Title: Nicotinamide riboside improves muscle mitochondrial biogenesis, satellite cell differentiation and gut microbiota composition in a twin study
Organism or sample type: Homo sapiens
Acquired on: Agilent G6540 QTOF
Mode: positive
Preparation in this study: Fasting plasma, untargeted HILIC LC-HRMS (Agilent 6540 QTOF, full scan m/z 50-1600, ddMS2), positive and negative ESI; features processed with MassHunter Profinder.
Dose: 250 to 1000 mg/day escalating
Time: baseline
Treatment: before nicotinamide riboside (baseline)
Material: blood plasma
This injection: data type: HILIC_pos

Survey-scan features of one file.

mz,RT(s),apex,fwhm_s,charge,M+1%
214.182,174,4.1e2,7,-,-
195.185,175,6.5e2,15,-,-
262.253,175,6.4e2,16,-,-
213.197,175,4.4e2,10,-,-
396.354,175,4.3e2,16,-,-
239.148,175,8.2e2,10,-,-
114.055,175,7.9e2,10,-,-
199.127,175,5.7e2,12,-,-
498.403,175,4.2e2,14,-,-
160.133,175,3.9e2,7,-,-
213.140,176,7.4e2,5,-,-
166.086,176,4.0e2,7,-,-
614.484,177,1.6e3,111,-,-
599.501,177,1.1e3,7,1,55
193.142,177,5.6e2,16,-,-
665.460,177,4.0e2,28,-,-
146.117,177,4.9e2,4,-,-
300.201,177,4.8e2,18,-,-
585.479,177,4.6e2,24,-,-
406.331,177,4.4e2,9,-,-
881.514,178,5.8e2,4,1,51
212.144,178,1.2e3,32,-,-
675.672,178,5.6e2,5,-,-
584.473,180,1.3e3,16,-,-
266.223,180,8.3e2,13,-,-
195.148,180,7.3e2,16,-,-
237.231,180,6.9e2,7,-,-
347.313,180,4.7e2,11,-,-
90.935,180,4.2e2,6,-,-
288.230,180,4.1e2,14,-,-
222.113,180,4.1e2,13,-,-
214.181,180,4.0e2,6,-,-
440.380,180,3.8e2,9,-,-
688.516,180,4.8e2,9,-,-
408.334,180,4.3e2,6,-,-
155.117,180,3.8e2,7,-,-
231.171,181,1.3e3,7,-,-
276.195,181,9.9e2,34,-,-
122.055,181,7.3e2,7,-,-
198.158,181,3.7e2,15,-,-
333.300,181,8.8e2,35,-,-
197.129,181,7.5e2,7,-,-
119.089,181,7.1e2,10,-,-
358.092,181,6.2e2,15,-,-
229.198,181,5.7e2,19,-,-
180.102,181,5.5e2,5,-,-
223.215,181,3.9e2,9,-,-
115.086,181,3.8e2,4,-,-
227.174,182,1.5e3,21,-,-
282.278,182,8.5e2,7,-,-
243.135,182,5.2e2,17,-,-
157.169,182,4.6e2,6,-,-
520.336,183,3.7e2,18,-,-
566.569,183,3.7e2,20,-,-
301.118,184,5.2e2,6,-,-
224.128,184,4.6e2,19,-,-
206.191,184,4.2e2,7,-,-
59.060,184,3.9e2,25,-,-
381.341,185,6.4e2,9,-,-
316.318,185,5.9e2,6,-,-
153.138,185,3.9e2,10,-,-
644.490,185,6.5e2,6,-,-
282.282,185,5.2e2,9,-,-
601.521,185,4.8e2,5,-,-
239.150,186,7.1e2,14,-,-
226.180,186,7.0e2,12,-,-
208.170,186,4.9e2,10,-,-
398.375,186,4.9e2,6,-,-
603.534,186,4.3e2,6,-,-
659.518,186,3.8e2,12,-,-
364.308,186,5.1e2,11,-,-
675.676,186,4.8e2,12,-,-
125.938,188,8.6e2,4,-,-
285.298,188,7.9e2,19,-,-
126.110,188,5.0e2,7,-,-
107.070,188,4.5e2,10,-,-
86.909,188,1.3e3,4,-,-
615.487,188,7.7e2,70,-,-
428.383,188,5.2e2,10,-,-
289.292,188,4.5e2,15,-,-
211.143,188,4.2e2,7,-,-
312.159,188,3.9e2,7,-,-
133.075,188,3.9e2,6,-,-
453.397,189,9.2e2,66,-,-
199.129,189,5.8e2,12,-,-
408.330,189,5.8e2,8,-,-
210.160,189,3.9e2,9,-,-
409.372,189,6.9e2,15,-,-
391.281,189,6.3e2,7,-,-
181.134,189,6.2e2,11,-,-
171.150,189,6.0e2,22,-,-
142.097,189,5.5e2,44,-,-
181.170,189,4.7e2,3,-,-
251.155,189,4.4e2,8,-,-
156.113,189,4.3e2,26,-,-
528.433,189,4.3e2,9,-,-
347.316,189,4.2e2,11,-,-
365.344,189,4.0e2,8,-,-
497.424,190,6.1e2,18,-,-
309.301,190,4.4e2,5,-,-
396.329,190,4.1e2,5,-,-
494.810,191,7.5e2,6,-,-
710.205,191,5.1e2,5,-,-
195.123,191,1.7e3,51,-,-
226.105,191,5.5e2,2,-,-
708.496,191,5.3e2,7,-,-
337.140,192,7.9e2,5,-,-
428.379,192,4.9e2,5,-,-
688.524,192,4.6e2,10,-,-
425.366,192,9.2e2,19,-,-
174.124,192,4.0e2,4,-,-
60.080,193,7.8e2,5,-,-
256.172,193,5.8e2,5,-,-
145.074,193,4.0e2,6,-,-
144.102,194,2.0e3,4,-,-
409.370,194,7.3e2,5,-,-
319.283,194,5.5e2,14,-,-
213.197,194,5.3e2,14,-,-
575.504,194,5.0e2,5,-,-
257.223,194,4.8e2,13,-,-
565.570,194,3.9e2,4,-,-
601.472,194,5.2e2,22,-,-
541.447,194,4.1e2,6,-,-
190.911,195,1.2e3,2,-,-
281.089,195,6.5e2,4,-,-
358.836,196,1.4e3,2,-,-
230.187,196,1.1e3,5,-,-
203.065,196,7.4e2,6,-,-
282.278,196,4.8e2,8,-,-
195.186,196,4.2e2,6,-,-
701.409,196,1.1e3,4,1,53
266.151,196,9.4e2,3,-,-
422.304,196,8.2e2,8,-,-
610.718,196,6.8e2,2,-,-
526.759,196,6.8e2,2,-,-
778.642,196,6.5e2,3,-,-
429.241,196,4.0e2,2,-,-
576.494,196,3.9e2,8,-,-
183.006,197,8.8e2,3,-,-
376.297,197,7.8e2,3,-,-
630.687,197,7.2e2,7,-,-
603.519,197,4.9e2,8,-,-
239.147,197,4.5e2,5,-,-
462.766,197,4.0e2,4,-,-
460.310,197,6.4e2,9,-,-
372.259,197,6.2e2,3,-,-
1008.508,197,4.5e2,6,-,-
884.565,197,3.9e2,4,-,-
1215.922,197,3.7e2,5,-,-
415.282,198,2.1e3,9,-,-
1130.456,198,2.0e3,7,1,52
1468.299,198,1.6e3,6,-,-
80.993,198,1.4e3,7,-,-
966.532,198,1.4e3,7,-,-
1382.341,198,1.4e3,7,1,47
401.265,198,1.2e3,8,-,-
882.570,198,1.2e3,7,-,-
1466.300,198,9.6e2,7,-,-
189.053,198,7.1e2,10,-,-
1088.482,198,5.3e2,4,-,-
1509.284,198,4.4e2,6,-,-
503.334,199,1.7e3,9,-,-
1214.417,199,1.7e3,7,1,60
1302.374,199,1.3e3,7,1,37
1050.493,199,1.2e3,7,-,-
1049.497,199,9.9e2,6,-,-
1426.321,199,9.7e2,8,1,74
1006.516,199,9.1e2,6,-,-
489.318,199,8.9e2,10,-,-
1341.355,199,8.3e2,5,1,111
533.346,199,8.2e2,9,-,-
1257.394,199,7.7e2,6,1,100
543.735,199,5.2e2,7,-,-
1595.241,199,5.2e2,6,1,87
1260.396,199,4.3e2,5,-,-
1300.882,199,4.0e2,5,-,-
1174.934,199,3.8e2,4,2,149
1384.337,199,2.1e3,7,1,39
547.359,199,1.3e3,7,1,38
385.271,199,1.3e3,8,-,-
473.323,199,1.2e3,7,-,-
445.291,199,1.2e3,9,-,-
591.385,199,8.7e2,4,-,-
921.552,199,7.3e2,6,-,-
294.844,199,7.1e2,6,-,-
1004.514,199,5.5e2,6,-,-
1425.313,199,4.9e2,4,-,-
1132.961,199,4.5e2,4,2,196
1172.434,199,4.2e2,6,-,-
1216.914,199,3.9e2,6,1,81
711.648,199,3.8e2,4,-,-
628.689,200,1.7e3,7,-,-
376.807,200,7.9e2,8,-,-
546.725,200,6.9e2,4,-,-
1550.258,200,6.7e2,6,1,90
1467.295,200,6.3e2,5,-,-
371.254,200,1.7e3,9,-,-
1298.376,200,1.3e3,6,1,62
1552.261,200,1.3e3,6,1,90
798.608,200,1.1e3,6,-,-
